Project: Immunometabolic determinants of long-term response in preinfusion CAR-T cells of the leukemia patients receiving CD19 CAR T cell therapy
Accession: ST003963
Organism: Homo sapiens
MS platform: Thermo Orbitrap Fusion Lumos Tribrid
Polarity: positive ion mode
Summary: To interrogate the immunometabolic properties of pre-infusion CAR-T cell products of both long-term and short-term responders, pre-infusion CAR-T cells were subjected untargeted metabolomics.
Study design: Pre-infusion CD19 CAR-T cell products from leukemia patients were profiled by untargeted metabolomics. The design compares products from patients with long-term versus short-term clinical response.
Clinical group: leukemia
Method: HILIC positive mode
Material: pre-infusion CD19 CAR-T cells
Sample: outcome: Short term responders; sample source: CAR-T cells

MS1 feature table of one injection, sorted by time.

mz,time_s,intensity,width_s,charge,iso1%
199.999,63,4.3e5,4,-,-
533.341,63,4.2e5,4,-,-
467.301,63,3.9e5,5,-,-
511.327,63,3.5e5,2,-,-
716.523,63,2.6e5,3,-,-
125.000,63,2.1e5,6,-,-
154.977,63,1.7e5,3,-,-
270.316,64,6.1e5,4,-,-
690.470,64,3.2e5,3,-,-
696.437,64,3.1e5,6,-,-
332.331,64,5.6e5,3,-,-
304.300,65,1.1e6,4,-,-
184.206,65,6.6e5,4,-,-
652.412,65,4.6e5,5,-,-
664.455,65,4.3e5,7,-,-
258.279,65,4.2e5,7,-,-
485.280,65,3.7e5,3,-,-
290.269,65,3.6e5,4,-,-
189.123,65,3.0e5,8,-,-
274.201,65,2.7e5,5,-,-
236.176,65,2.2e5,6,-,-
564.359,65,9.3e5,8,-,-
676.454,65,4.1e5,4,-,-
679.475,65,3.7e5,8,-,-
214.117,65,3.1e5,5,-,-
173.128,65,3.0e5,11,-,-
636.423,66,8.4e5,5,1,41
622.407,66,6.2e5,6,-,-
182.165,66,5.1e5,4,-,-
228.020,66,4.5e5,12,-,-
358.368,66,4.2e5,7,-,-
201.070,66,3.6e5,3,-,-
146.154,66,3.4e5,4,-,-
101.107,66,3.2e5,8,-,-
392.246,66,2.9e5,7,-,-
632.254,66,2.6e5,7,-,-
299.162,66,2.6e5,8,-,-
202.086,67,1.1e6,3,-,-
200.237,67,9.3e5,9,-,-
147.113,67,8.7e5,9,-,-
608.387,67,6.9e5,9,-,-
228.269,67,5.3e5,6,-,-
200.201,67,5.1e5,10,-,-
369.384,67,5.0e5,7,-,-
143.081,67,4.6e5,20,-,-
143.118,67,4.2e5,7,-,-
104.071,67,3.2e5,7,-,-
620.392,67,3.0e5,7,-,-
169.086,67,2.8e5,110,-,-
184.002,67,2.7e5,8,-,-
100.112,67,2.6e5,8,-,-
157.097,67,2.4e5,14,-,-
731.605,67,2.3e5,6,-,-
200.128,67,2.2e5,5,-,-
648.422,67,2.1e5,4,-,-
456.243,67,7.0e5,9,1,43
187.108,67,3.4e5,10,-,-
70.065,67,3.1e5,7,-,-
565.362,67,2.7e5,10,-,-
358.242,67,2.5e5,8,-,-
488.301,68,3.4e5,8,-,-
137.065,68,2.5e5,20,-,-
129.102,68,1.1e6,13,-,-
165.991,68,8.9e5,20,-,-
139.988,68,7.1e5,22,-,-
702.562,68,7.0e5,8,-,-
78.175,68,4.0e5,7,-,-
197.128,68,3.4e5,13,-,-
126.111,68,2.8e5,8,-,-
132.102,68,2.4e5,12,-,-
717.590,68,2.4e5,8,-,-
154.044,68,1.9e5,10,-,-
230.248,69,1.1e6,12,1,21
520.333,69,1.1e6,9,1,27
594.377,69,7.7e5,5,1,38
209.013,69,7.1e5,12,-,-
194.997,69,6.7e5,15,-,-
330.337,69,5.2e5,8,-,-
178.986,69,4.3e5,4,-,-
188.228,69,3.9e5,7,-,-
217.105,69,3.9e5,6,-,-
202.089,69,3.4e5,7,-,-
516.301,69,3.0e5,6,-,-
560.327,69,2.9e5,2,-,-
188.128,69,2.8e5,5,-,-
172.133,69,2.7e5,14,-,-
397.963,69,2.6e5,8,-,-
182.081,69,2.4e5,12,-,-
266.105,69,1.9e5,8,-,-
202.086,70,9.5e5,5,-,-
181.026,70,7.8e5,8,-,-
689.559,70,6.0e5,8,-,-
209.138,70,4.5e5,11,-,-
302.306,70,3.9e5,8,-,-
167.986,70,3.8e5,21,-,-
285.290,70,3.2e5,8,-,-
141.983,70,3.0e5,5,-,-
240.152,70,2.5e5,5,-,-
219.113,70,2.4e5,8,-,-
538.163,70,1.9e5,12,-,-
364.142,70,7.2e5,14,-,-
580.361,70,6.6e5,7,-,-
346.132,70,5.9e5,13,-,-
152.047,70,4.6e5,69,-,-
399.358,70,3.5e5,7,-,-
198.053,70,2.2e5,7,-,-
230.004,70,1.8e5,8,-,-
195.138,70,1.8e5,126,-,-
253.144,70,1.6e5,3,-,-
445.239,71,1.1e6,11,-,-
97.040,71,3.3e5,32,-,-
110.060,71,2.4e5,27,-,-
113.046,71,2.4e5,55,-,-
165.113,71,2.0e5,7,-,-
169.097,71,1.5e5,6,-,-
126.136,71,1.4e5,4,-,-
400.342,71,5.1e5,5,-,-
226.108,71,2.7e5,14,-,-
290.105,71,2.5e5,9,-,-
268.264,72,6.4e5,5,-,-
374.250,72,4.4e5,11,-,-
268.104,72,2.9e5,15,-,-
86.096,72,2.7e5,8,-,-
154.086,72,2.3e5,34,-,-
277.191,72,1.9e5,8,-,-
196.145,72,1.8e5,5,-,-
611.185,72,1.7e5,6,-,-
338.146,72,1.6e5,5,-,-
200.061,72,1.5e5,4,-,-
302.196,72,1.4e5,9,-,-
376.233,72,1.4e5,12,-,-
371.327,73,1.1e6,5,1,25
118.086,73,6.6e5,161,-,-
140.082,73,6.2e5,5,-,-
433.284,73,3.8e5,10,-,-
130.086,73,3.3e5,5,-,-
522.356,73,2.7e5,3,-,-
141.066,73,2.5e5,12,-,-
496.340,73,1.7e5,2,-,-
111.055,73,3.5e5,154,-,-
96.044,73,3.2e5,28,-,-
193.122,73,2.5e5,2,-,-
246.110,73,2.1e5,5,-,-
193.006,73,2.1e5,4,-,-
435.179,73,2.1e5,10,-,-
318.191,73,1.9e5,39,-,-
142.086,73,1.6e5,6,-,-
216.134,73,1.6e5,5,-,-
314.218,73,1.6e5,4,-,-
112.076,73,1.5e5,11,-,-
202.118,73,1.4e5,4,-,-
169.122,73,1.2e5,8,-,-
380.265,73,1.2e5,24,-,-
177.139,74,3.9e5,12,-,-
128.071,74,2.2e5,13,-,-
164.107,74,1.3e5,18,-,-
151.112,74,1.2e5,6,-,-
133.086,74,1.1e5,32,-,-
190.144,74,1.1e5,6,-,-
368.182,74,1.1e5,6,-,-
84.044,74,1.1e5,5,-,-
122.071,74,3.7e5,7,-,-
116.071,74,3.0e5,25,-,-
137.071,74,1.3e5,14,-,-
119.081,74,1.0e5,5,-,-
144.102,74,1.0e5,10,-,-
283.175,75,1.1e6,10,-,-
300.202,75,1.0e6,12,-,-
327.201,75,7.2e5,10,-,-
218.211,75,5.8e5,9,-,-
371.228,75,4.9e5,10,-,-
111.092,75,4.8e5,15,-,-
256.176,75,4.1e5,9,-,-
224.176,75,3.2e5,6,-,-
123.092,75,3.1e5,12,-,-
415.254,75,2.8e5,9,-,-
116.107,75,2.7e5,87,-,-
482.405,75,2.6e5,3,-,-
98.060,75,2.5e5,14,-,-
128.107,75,2.4e5,22,-,-
354.337,75,2.3e5,6,-,-
438.379,75,2.2e5,3,-,-
153.139,75,2.1e5,10,-,-
208.170,75,2.1e5,24,-,-
142.123,75,2.0e5,14,-,-
355.285,75,1.9e5,3,-,-
274.165,75,1.8e5,41,-,-
308.186,75,1.7e5,18,-,-
167.154,75,1.7e5,5,-,-
157.170,75,1.5e5,4,-,-
214.123,75,1.5e5,5,-,-
179.118,75,1.4e5,7,-,-
204.138,75,1.4e5,22,-,-
166.097,75,1.3e5,17,-,-
236.176,75,1.2e5,4,-,-
260.149,75,1.0e5,26,-,-
168.138,75,8.8e4,17,-,-
251.047,75,8.5e4,5,-,-
288.253,76,9.0e5,144,-,-
156.113,76,6.0e5,31,-,-
